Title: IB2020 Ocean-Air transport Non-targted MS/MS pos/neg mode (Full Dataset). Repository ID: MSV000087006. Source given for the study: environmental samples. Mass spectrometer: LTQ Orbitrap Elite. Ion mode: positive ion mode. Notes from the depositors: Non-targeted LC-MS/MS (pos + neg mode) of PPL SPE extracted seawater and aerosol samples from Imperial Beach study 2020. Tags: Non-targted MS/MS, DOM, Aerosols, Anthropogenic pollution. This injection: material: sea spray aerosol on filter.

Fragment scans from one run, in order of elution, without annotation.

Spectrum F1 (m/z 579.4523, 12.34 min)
M/Z Relative
579.4496 1.00
385.1772 0.11
390.3307 0.07
306.0253 0.03
355.3659 0.03
146.0009 0.03
512.7925 0.03
418.2150 0.03
175.8412 0.03
424.9578 0.03

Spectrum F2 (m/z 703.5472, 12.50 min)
M/Z Relative
703.5536 1.00
447.3068 0.84
425.3255 0.48
551.5021 0.48
153.0516 0.38
671.3849 0.33
573.4857 0.28
483.2250 0.14
239.2361 0.10
297.2386 0.10

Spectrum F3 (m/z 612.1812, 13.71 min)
M/Z Relative
357.0675 1.00
239.0948 0.71
355.0695 0.64
91.0571 0.56
299.0614 0.54
167.0553 0.42
301.0591 0.42
356.0702 0.40
241.0920 0.32
285.0092 0.27

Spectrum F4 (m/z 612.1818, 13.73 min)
M/Z Relative
357.0670 1.00
355.0692 0.60
239.0944 0.60
299.0609 0.42
91.0570 0.41
356.0697 0.40
301.0586 0.32
167.0550 0.29
241.0913 0.28
285.0089 0.21

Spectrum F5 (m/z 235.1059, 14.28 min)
M/Z Relative
235.1058 1.00
151.0387 0.48
111.0532 0.16
131.9737 0.03
217.1586 0.02
113.9635 0.02

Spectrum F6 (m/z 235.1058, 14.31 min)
M/Z Relative
235.1058 1.00
151.0386 0.48
111.0532 0.19
131.9736 0.03

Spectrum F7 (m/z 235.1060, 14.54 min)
M/Z Relative
235.1058 1.00
151.0386 0.48
111.0532 0.18
131.9743 0.02

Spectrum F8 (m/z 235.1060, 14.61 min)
M/Z Relative
235.1058 1.00
151.0386 0.50
111.0532 0.19

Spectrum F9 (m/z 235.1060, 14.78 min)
M/Z Relative
235.1060 1.00
151.0387 0.45
111.0534 0.16

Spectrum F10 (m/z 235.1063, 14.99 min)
M/Z Relative
235.1060 1.00
151.0388 0.43
111.0534 0.16

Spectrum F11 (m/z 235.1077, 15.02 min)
M/Z Relative
235.1056 1.00
151.0386 0.45
111.0532 0.16
